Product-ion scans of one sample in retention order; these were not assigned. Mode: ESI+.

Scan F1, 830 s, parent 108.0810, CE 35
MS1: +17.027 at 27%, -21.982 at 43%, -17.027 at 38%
mz: 54.0369 72.9663 73.0039 73.0592 73.0819 82.9942 108.0810
Abundance: 15 16 15 15 16 15 999

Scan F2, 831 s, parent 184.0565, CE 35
mz: 111.0558 117.0513 118.0350 119.9878 135.0617 136.0455 136.9964 137.9975 143.0304 154.0103 155.0067 156.0077 160.0126 161.0133 161.0406 178.0228 179.0238 179.0513
Abundance: 54 181 174 176 186 155 359 939 160 78 434 999 57 374 292 131 485 130

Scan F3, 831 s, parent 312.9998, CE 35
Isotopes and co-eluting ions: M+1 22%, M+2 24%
mz: 91.0547 134.9990 136.1414 149.0231 153.0095 158.0146 163.1586 176.0254 181.0306 193.1338 199.0412 227.8961 271.9303 286.9059 289.9254 289.9400 304.9171 307.9381
Abundance: 908 239 121 414 333 651 127 999 395 199 324 113 155 452 252 394 217 316

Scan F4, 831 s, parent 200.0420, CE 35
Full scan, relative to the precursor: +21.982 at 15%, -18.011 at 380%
mz: 62.9040 75.0248 76.9285 82.9403 132.9658 134.0125 134.9987 135.9918 135.9996 150.9764 152.9738 154.0101 159.0156 176.0255 177.0263 182.0316 194.9866
Abundance: 97 105 150 111 208 123 132 258 577 401 358 774 512 153 999 132 666

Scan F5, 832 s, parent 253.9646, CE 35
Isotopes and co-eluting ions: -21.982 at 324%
mz: 70.0442 73.0918 73.0955 114.9409 121.1021 182.9920 202.0952 212.9383 230.9487 248.9466 253.9639
Abundance: 34 37 37 31 34 42 40 999 968 420 183

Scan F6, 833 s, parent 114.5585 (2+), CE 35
mz: 55.0549 58.0658 69.0706 70.0658 71.0690 72.0814 79.0548 85.0766 86.8349 96.0812 97.0844 98.0969 100.2659 132.9659 150.9764 168.9868 201.2784 220.1662
Abundance: 95 58 103 90 69 999 143 82 56 123 89 151 54 197 377 119 56 133

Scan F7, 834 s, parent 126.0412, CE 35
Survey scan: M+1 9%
mz: 76.9218 77.0258 84.9275 85.0515 97.8784 99.0598 101.0254 102.0223 103.0255 105.0004 119.0361 120.0326 121.0150 121.0301 121.0360
Abundance: 95 131 111 150 105 113 600 999 586 94 386 705 520 121 683

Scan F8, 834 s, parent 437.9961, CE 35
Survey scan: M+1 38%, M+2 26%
mz: 62.0179 62.9254 77.0495 84.0423 196.1381 226.8707 232.9653 236.0978 271.8431 274.9591 414.4999
Abundance: 185 226 176 181 177 251 185 204 191 999 216

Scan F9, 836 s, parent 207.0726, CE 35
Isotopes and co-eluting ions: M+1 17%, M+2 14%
mz: 96.0846 100.0247 116.9192 118.0348 143.0302 161.0408 166.0461 198.9708
Abundance: 96 203 100 136 999 192 135 190

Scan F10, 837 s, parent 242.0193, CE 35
mz: 115.8623 172.1165 174.9559 174.9931 184.9290 194.9873 195.9613 195.9876 210.9638 212.9976 213.9982 216.9688 218.9660 219.0035 235.0169 236.0141 237.0140 242.0209
Abundance: 59 64 81 85 63 228 142 885 99 236 999 84 553 454 61 81 350 63

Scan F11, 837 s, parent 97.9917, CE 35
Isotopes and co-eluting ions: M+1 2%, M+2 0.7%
mz: 56.9655
Abundance: 999

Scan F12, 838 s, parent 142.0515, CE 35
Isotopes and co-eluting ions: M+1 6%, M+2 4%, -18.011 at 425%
mz: 58.9801 75.9626 96.0530 101.0254 117.8600 119.0359 131.0892 136.9963
Abundance: 100 94 254 128 102 228 101 999

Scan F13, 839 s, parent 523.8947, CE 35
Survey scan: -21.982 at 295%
mz: 86.0226 88.8697 111.9492 130.0570 176.2268 183.8056 188.9915 272.9616 377.9507 417.0286 492.7770
Abundance: 197 194 211 229 210 241 257 999 271 260 263

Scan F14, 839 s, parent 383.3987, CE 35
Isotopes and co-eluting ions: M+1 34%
mz: 72.9090 86.9276 92.0276 101.9116 156.1723 193.1334 214.2593 226.1062 231.7857 248.9466 266.9576 267.9579 273.8879 284.1786 290.9236 307.9376 308.9350 380.2718
Abundance: 89 63 66 69 68 73 999 68 74 172 402 138 67 68 158 87 154 99

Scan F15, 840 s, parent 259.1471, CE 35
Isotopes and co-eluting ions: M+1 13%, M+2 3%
mz: 70.0940 88.1190 96.0634 117.9758 130.9855 177.8279 188.9902 194.9500 204.2386 209.9676 212.9613 212.9759 215.9596 215.9721 217.1594 230.8002 230.9874 235.9918
Abundance: 101 86 100 108 89 88 90 104 112 215 246 999 165 649 123 92 109 919

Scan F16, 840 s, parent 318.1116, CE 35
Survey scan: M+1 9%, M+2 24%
mz: 201.0066 217.9009 219.0173 230.0327 248.0437 254.0331 268.0487 270.0641 270.2789 272.0437 272.0797 286.0597 288.0747 290.0903 295.0958 313.0857 313.1064 318.1120
Abundance: 68 103 81 116 493 231 113 193 45 109 183 49 157 742 718 51 999 198

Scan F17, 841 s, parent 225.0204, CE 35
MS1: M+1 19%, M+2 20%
mz: 70.0658 96.0812 116.9886 134.9989 135.9991 139.1230 153.0094 158.0148 175.9921 176.0254 179.0052 181.0309 198.9711 199.0413 202.0217 208.1706 208.1805
Abundance: 32 183 40 669 21 35 635 714 34 999 73 85 33 137 35 27 122

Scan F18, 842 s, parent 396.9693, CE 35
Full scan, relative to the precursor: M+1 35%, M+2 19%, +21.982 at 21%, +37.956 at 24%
mz: 90.9126 101.8519 192.9892 211.0000 216.0058 234.0160 239.0211 314.6864 326.8863 370.8974 375.3945
Abundance: 299 271 999 727 902 376 450 301 522 449 310

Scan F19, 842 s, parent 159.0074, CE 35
mz: 54.0427 76.9286 76.9336 78.0427 95.0496 96.0529 99.9711 105.0452 106.0483 117.9596 117.9814 135.9701 135.9918 135.9998 141.0005 142.0040 154.0030 154.0102
Abundance: 99 92 62 42 204 999 66 44 341 228 81 300 193 239 54 669 59 297

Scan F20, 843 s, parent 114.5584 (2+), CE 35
mz: 55.0549 58.0658 67.2281 69.0705 70.0658 72.0814 74.8775 79.0548 85.0765 96.0812 97.0845 98.0969 132.9660 150.9764 168.9872 187.9424 217.1433 217.1566
Abundance: 90 56 52 102 77 999 50 122 83 115 108 104 178 338 71 51 197 98

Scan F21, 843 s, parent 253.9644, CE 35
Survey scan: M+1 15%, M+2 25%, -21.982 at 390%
mz: 53.0259 57.0125 92.9537 127.0225 158.8844 212.9381 230.9487 248.9467 253.9646
Abundance: 28 36 26 30 30 999 895 399 133

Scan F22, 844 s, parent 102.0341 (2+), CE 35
mz: 56.9655 58.0658 58.5053 59.0611 60.9584 66.8050 67.5105 69.6860 70.0133 74.0607 74.0969 76.5158 78.9688 79.0184 88.0236 90.5262 97.0077 99.5315
Abundance: 506 63 46 54 999 38 232 35 35 206 151 69 42 571 370 62 68 50

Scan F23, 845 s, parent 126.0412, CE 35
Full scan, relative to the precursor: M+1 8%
mz: 64.0730 85.0514 101.0255 102.0222 103.0195 103.0257 119.0361 120.0327 121.0154 121.0296 121.0361
Abundance: 106 152 752 999 197 839 425 780 469 99 591

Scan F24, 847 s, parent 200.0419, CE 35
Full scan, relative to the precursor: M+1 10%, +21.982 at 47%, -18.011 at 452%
mz: 55.9261 59.0548 74.9450 132.9659 134.0129 134.9635 135.9914 136.0000 150.9764 152.9739 154.0102 159.0158 170.9846 172.9293 176.9889 177.0263 182.0318 194.9867
Abundance: 130 122 123 354 173 152 208 610 330 304 634 586 205 132 185 999 183 779

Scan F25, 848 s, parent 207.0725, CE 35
mz: 81.9897 100.0247 102.9774 120.0144 143.0301 161.0407 166.0464 198.9706
Abundance: 103 191 106 126 999 247 160 272

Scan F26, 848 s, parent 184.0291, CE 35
mz: 101.9502 117.0512 118.0352 119.9877 135.0616 136.0454 136.9962 137.9712 137.9975 143.0301 155.0068 156.0078 161.0134 161.0407 178.0230 178.9977 179.0239 179.0514
Abundance: 58 263 213 130 219 128 281 65 999 98 353 979 340 323 109 67 489 132

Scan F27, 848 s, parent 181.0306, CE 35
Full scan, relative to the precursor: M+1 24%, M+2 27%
mz: 116.9885 134.9989 153.0094 158.0148 176.0254 181.0308
Abundance: 43 877 999 351 504 35

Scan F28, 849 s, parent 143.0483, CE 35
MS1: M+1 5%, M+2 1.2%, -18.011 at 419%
mz: 60.9584 90.9443 95.0494 102.0224 118.0352 119.9876 120.0234 120.0324 130.9714 137.9980
Abundance: 450 147 281 331 233 301 246 300 218 999

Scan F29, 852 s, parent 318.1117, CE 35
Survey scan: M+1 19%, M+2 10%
mz: 128.0560 201.0066 214.2495 214.2627 219.0174 230.0325 248.0435 254.0331 268.0485 270.0642 272.0439 272.0799 286.0587 288.0745 290.0903 295.0956 313.1061 318.1114
Abundance: 40 63 193 102 94 126 489 263 88 245 162 238 51 181 857 679 999 171

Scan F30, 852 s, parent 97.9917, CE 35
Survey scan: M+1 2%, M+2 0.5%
mz: 56.9656
Abundance: 999

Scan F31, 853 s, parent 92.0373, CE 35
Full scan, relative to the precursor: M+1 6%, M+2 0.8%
mz: 52.0189 65.0267 71.9539 74.0609
Abundance: 999 203 106 118

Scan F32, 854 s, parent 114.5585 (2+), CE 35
mz: 55.0549 56.0123 58.0659 69.0705 70.0658 71.0862 72.0814 79.0547 85.0766 86.0843 89.6429 90.8907 96.0812 98.0967 132.9659 150.9764 168.9868 216.8074
Abundance: 70 53 73 214 90 63 999 156 92 56 54 60 132 105 212 494 148 394

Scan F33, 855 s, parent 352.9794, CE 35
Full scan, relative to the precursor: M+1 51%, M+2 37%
mz: 54.9783 55.0631 76.0040 81.9576 126.0899 129.1103 132.8529 192.9895 203.1332 210.9995 212.2340 216.0053 228.9098 234.0161 239.0211 248.9073 269.9709 326.8841
Abundance: 136 156 142 176 164 156 156 999 189 829 140 699 172 654 327 156 150 308

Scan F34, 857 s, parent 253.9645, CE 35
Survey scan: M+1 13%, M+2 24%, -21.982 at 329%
mz: 192.2280 212.9383 214.9421 215.1352 215.1478 230.9487 248.9469 253.9649
Abundance: 35 940 41 77 251 999 452 188

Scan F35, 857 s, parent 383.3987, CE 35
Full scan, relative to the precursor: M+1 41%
mz: 52.0084 59.0030 117.8942 130.8777 193.1337 226.8705 248.9462 258.3208 266.9572 267.9581 290.9230 356.1978
Abundance: 191 192 203 232 446 348 256 205 999 331 340 246

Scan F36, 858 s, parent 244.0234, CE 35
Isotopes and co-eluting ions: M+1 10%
mz: 54.0636 69.0706 100.0247 110.1168 118.0350 179.9810 197.9917 202.9971 214.9552 215.9564 221.0078 226.1805 232.9663 233.9672 238.9352 238.9721 244.0234
Abundance: 22 30 364 22 288 417 999 151 28 164 233 41 43 216 147 152 43

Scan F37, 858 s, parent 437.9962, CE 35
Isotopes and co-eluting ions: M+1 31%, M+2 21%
mz: 73.0643 87.0644 89.0602 91.0528 274.9603
Abundance: 479 438 522 564 999

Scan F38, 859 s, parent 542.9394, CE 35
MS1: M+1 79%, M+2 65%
mz: 85.0024 143.1238 220.8826 379.0973 406.2434
Abundance: 313 320 999 349 313

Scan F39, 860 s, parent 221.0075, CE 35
mz: 82.0143 100.0247 118.0351 136.0454 156.9808 161.0955 162.0995 174.9379 174.9912 179.9809 192.9489 194.9405 197.9918 202.9971 212.9510 215.9652 216.0021 221.0072
Abundance: 85 446 371 218 197 93 272 101 238 453 243 383 999 165 134 84 224 142

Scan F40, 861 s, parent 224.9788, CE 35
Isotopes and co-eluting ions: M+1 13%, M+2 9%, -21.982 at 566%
mz: 70.0658 96.0813 113.1076 116.9889 134.9989 153.0094 158.0149 176.0254 178.9471 179.0057 181.0309 196.9577 199.0415 201.9631 202.0213 208.1806 219.9736 224.9788
Abundance: 35 195 28 27 319 335 367 574 309 69 58 409 82 999 32 123 616 110

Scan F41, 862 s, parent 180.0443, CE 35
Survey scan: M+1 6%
mz: 56.9656 82.0144 97.9918 100.0248 116.0022 118.0352 134.0126 134.9989 138.0554 139.0179 152.0231 153.0096 156.0963 157.0284 158.0147 174.9389 174.9848 176.0254
Abundance: 712 37 263 393 622 281 999 38 33 33 244 68 22 133 23 23 25 40

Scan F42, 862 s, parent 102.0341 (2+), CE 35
mz: 56.9655 58.0658 59.0611 60.9584 66.8708 67.5107 70.0132 73.0585 74.0607 74.0971 76.5158 79.0185 85.1513 88.0237 90.5263 97.0286 99.5317 158.8997
Abundance: 531 64 38 999 43 190 83 35 184 164 119 617 35 497 72 44 55 43

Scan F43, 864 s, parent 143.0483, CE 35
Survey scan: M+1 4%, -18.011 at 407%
mz: 60.9584 82.8786 100.1124 114.1157 118.0352 120.0238 137.9985
Abundance: 999 492 626 775 764 993 868

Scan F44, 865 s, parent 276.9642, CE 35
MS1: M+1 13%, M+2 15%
mz: 57.0706 100.0246 118.0348 155.9809 162.0991 173.9914 177.1272 178.1309 178.9969 179.9809 197.0075 197.9916 218.1621 220.0234 234.1830 234.1940 235.1685 235.1886
Abundance: 193 128 84 98 111 149 68 66 232 368 272 791 84 71 61 102 63 999

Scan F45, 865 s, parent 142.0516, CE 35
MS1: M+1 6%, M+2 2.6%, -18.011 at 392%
mz: 50.9002 71.9259 75.8902 75.8991 83.0747 96.0530 102.1035 120.8714 136.9966 138.1051
Abundance: 366 367 427 467 400 999 442 439 902 405

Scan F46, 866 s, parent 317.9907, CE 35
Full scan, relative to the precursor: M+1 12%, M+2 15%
mz: 179.9810 197.0079 197.9913 201.0065 219.0174 230.0329 248.0437 254.0330 268.0485 270.0646 271.9596 272.0434 272.0800 286.0576 288.0744 290.0902 295.0957 313.1063
Abundance: 93 102 113 54 103 133 373 268 58 247 61 93 149 52 184 714 576 999

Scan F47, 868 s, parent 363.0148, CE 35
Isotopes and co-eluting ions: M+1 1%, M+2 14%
mz: 72.9886 73.8785 82.0919 114.0721 133.0277 148.9180 158.0786 220.0900 220.1025 230.9946 232.9666 237.9697 251.0465 314.2154 350.1812
Abundance: 34 36 34 45 999 37 35 78 61 42 51 32 76 38 39

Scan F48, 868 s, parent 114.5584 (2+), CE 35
mz: 55.0550 66.9008 69.0705 69.7165 72.0814 72.6910 72.7162 75.8396 79.0548 85.0764 96.0811 96.6985 97.0844 98.0969 103.3096 116.6431 121.1540 216.9216
Abundance: 129 68 130 57 999 55 64 64 168 76 126 60 85 107 57 57 65 367

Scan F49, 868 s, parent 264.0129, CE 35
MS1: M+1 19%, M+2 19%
mz: 118.0352 120.0142 120.0326 138.0249 143.0305 173.9918 176.9358 178.9970 179.9813 194.9461 197.0075 197.9915 199.9519 199.9887 217.9620 217.9993 226.8768 252.9250
Abundance: 261 557 212 305 189 244 257 348 462 672 263 999 277 435 554 762 214 211

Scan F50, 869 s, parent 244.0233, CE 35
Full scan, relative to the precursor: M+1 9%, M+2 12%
mz: 82.0144 100.0247 118.0351 179.9810 197.9916 202.9970 221.0075
Abundance: 120 372 154 469 999 154 186

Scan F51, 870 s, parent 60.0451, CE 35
mz: 60.0451 60.0582 60.0644
Abundance: 870 332 999

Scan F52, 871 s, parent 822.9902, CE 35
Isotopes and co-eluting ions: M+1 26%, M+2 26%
mz: 116.0012 133.0278 230.9950 248.0214 345.9893 363.0152 460.9829 478.0089 593.0036
Abundance: 22 853 290 999 94 579 21 104 27

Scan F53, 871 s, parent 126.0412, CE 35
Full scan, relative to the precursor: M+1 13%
mz: 75.9349 85.0514 101.0254 102.0223 103.0256 119.0359 120.0325 121.0150 121.0358
Abundance: 184 350 534 999 511 245 469 541 355

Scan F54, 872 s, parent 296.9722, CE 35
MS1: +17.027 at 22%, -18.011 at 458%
mz: 60.0451 62.0608 199.9884 217.9988 226.8631 256.2630
Abundance: 999 562 469 831 387 458

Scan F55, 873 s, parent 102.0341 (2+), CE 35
mz: 52.6178 56.9655 58.0658 58.5054 60.9584 67.5106 70.0132 70.1698 73.1329 74.0607 74.0970 76.5158 79.0185 83.4445 88.0236 90.5263 99.5315 124.6706
Abundance: 50 898 84 102 618 323 148 59 56 180 225 302 999 51 742 216 220 50

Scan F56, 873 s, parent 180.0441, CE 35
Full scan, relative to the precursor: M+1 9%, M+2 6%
mz: 56.9655 57.0706 82.0142 97.9917 100.0247 101.0254 116.0021 118.0350 123.0405 134.0125 136.0455 139.0177 141.0510 152.0231 156.9657 157.0284 174.9387 174.9758
Abundance: 503 38 95 156 999 37 423 721 89 663 61 51 66 173 37 80 61 69

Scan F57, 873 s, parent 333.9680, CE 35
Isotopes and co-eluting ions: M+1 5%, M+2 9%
mz: 59.9494 59.9515 93.0856 161.9472 269.9259 278.1762 281.8424 287.9372 288.0577 306.0686
Abundance: 128 107 130 133 628 146 130 329 999 587

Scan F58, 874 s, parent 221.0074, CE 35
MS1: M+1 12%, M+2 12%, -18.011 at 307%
mz: 82.0144 100.0248 118.0351 136.0455 156.9282 162.0995 174.9387 179.9811 192.9491 197.9543 197.9918 202.9970 215.9652 216.0023 221.0077
Abundance: 58 320 457 270 21 22 117 417 171 57 999 95 44 389 96

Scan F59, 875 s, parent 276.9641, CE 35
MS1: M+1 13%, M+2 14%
mz: 57.0706 100.0248 112.0474 118.0352 155.9813 173.9919 178.9973 179.9812 197.0075 197.9917 215.0521 215.0652 220.0239 234.1835 235.1885 240.0360 260.1725 271.9590
Abundance: 70 152 43 65 142 217 273 482 433 999 286 149 53 55 567 46 43 44

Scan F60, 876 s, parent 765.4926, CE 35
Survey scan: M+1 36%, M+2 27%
mz: 67.0631 69.8964 77.0481 133.0278 158.0859 185.1880 203.7786 214.7806 214.7938 230.9946 248.0217 363.0155 478.0095 497.6061 498.6853 567.8950 593.0040 610.8903
Abundance: 36 42 39 999 42 44 36 150 290 269 847 269 126 41 39 52 172 42

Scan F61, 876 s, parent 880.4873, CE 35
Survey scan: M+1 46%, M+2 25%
mz: 68.9471 74.9401 79.9404 133.0278 226.8859 230.9951 248.0214 262.0268 345.9880 363.0154 437.7966 478.0092 593.0021 605.0685 676.4545 707.9976
Abundance: 51 42 44 901 52 339 999 57 67 240 49 138 219 53 52 224

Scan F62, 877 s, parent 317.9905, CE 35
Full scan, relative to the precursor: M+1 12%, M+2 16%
mz: 69.9101 72.9908 178.9970 179.9808 197.0076 197.9915 230.0329 248.0438 254.0326 270.0642 290.0901 295.0950 313.1061
Abundance: 132 131 343 234 338 471 168 531 267 216 831 811 999

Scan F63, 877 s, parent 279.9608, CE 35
mz: 60.0741 122.8430 124.9919 153.0803 174.8893
Abundance: 966 999 883 775 902

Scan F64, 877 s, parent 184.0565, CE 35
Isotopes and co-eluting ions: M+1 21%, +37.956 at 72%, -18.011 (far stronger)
mz: 92.9139 98.0966 117.0511 118.0350 119.9876 134.8223 135.0614 136.0454 137.9217 137.9980 143.0301 156.0076 161.0133 161.0406 161.8942 179.0510
Abundance: 188 206 694 806 679 204 476 535 181 999 306 417 232 943 194 516

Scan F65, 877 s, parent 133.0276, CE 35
mz: 51.5896 62.6988 86.6628 90.4985 91.8242 94.5829 106.5178 108.4749 112.3340 114.0705 116.1941
Abundance: 988 905 999 849 962 867 900 981 979 882 851

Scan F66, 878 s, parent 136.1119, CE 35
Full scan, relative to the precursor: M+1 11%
mz: 121.0887 136.1120
Abundance: 19 999

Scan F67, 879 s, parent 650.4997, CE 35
mz: 86.9849 116.1141 133.0276 174.0183 226.8550 226.8714 230.9947 248.0217 291.0202 363.0152 462.4970 478.0095
Abundance: 75 65 999 78 81 85 165 662 86 316 76 283

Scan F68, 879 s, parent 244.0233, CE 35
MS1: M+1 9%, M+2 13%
mz: 82.0143 100.0247 118.0350 179.9810 197.9916 202.9971 220.0803 221.0074
Abundance: 126 373 135 470 999 134 28 176

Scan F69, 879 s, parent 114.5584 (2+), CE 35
mz: 50.2806 55.0549 64.2155 69.0705 70.0656 72.0814 79.0548 85.0764 85.2077 86.2608 96.0811 97.0845 98.0968 105.7529 150.5851 211.0254 217.8739 217.8869
Abundance: 56 60 54 229 96 999 215 66 62 53 199 87 156 66 57 59 118 227

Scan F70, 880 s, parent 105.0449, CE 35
mz: 66.7318 69.5874 72.5948 72.6348 75.8059 78.7819 79.2378 80.9556 83.2174 96.4312
Abundance: 999 807 832 907 856 744 739 871 896 905

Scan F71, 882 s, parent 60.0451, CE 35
mz: 60.0451 60.0582 60.0644
Abundance: 951 338 999

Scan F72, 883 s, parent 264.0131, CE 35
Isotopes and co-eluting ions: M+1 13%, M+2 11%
mz: 120.0141 138.0246 138.0430 142.1800 143.0302 173.9919 176.9357 177.0661 178.9967 179.9809 194.9463 197.0074 197.9916 199.9511 199.9887 217.9617 217.9996
Abundance: 547 295 213 160 216 362 498 210 284 466 921 404 999 365 590 747 583

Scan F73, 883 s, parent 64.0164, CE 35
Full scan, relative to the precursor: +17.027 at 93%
mz: 53.1144 55.1013 58.4813 59.6198 59.6995 61.7074
Abundance: 967 925 947 938 999 944

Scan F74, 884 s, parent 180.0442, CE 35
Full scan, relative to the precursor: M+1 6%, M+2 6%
mz: 56.9656 82.0145 97.9918 100.0248 116.0021 118.0351 123.0406 134.0125 136.0456 138.0548 139.0179 141.0512 152.0231 153.0098 157.0285 174.9385 174.9756 175.0392
Abundance: 636 79 222 999 479 683 75 899 35 38 67 75 211 37 133 41 72 28

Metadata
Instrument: Q Exactive
Method: HILIC positive mode DDA
Run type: blank
Study: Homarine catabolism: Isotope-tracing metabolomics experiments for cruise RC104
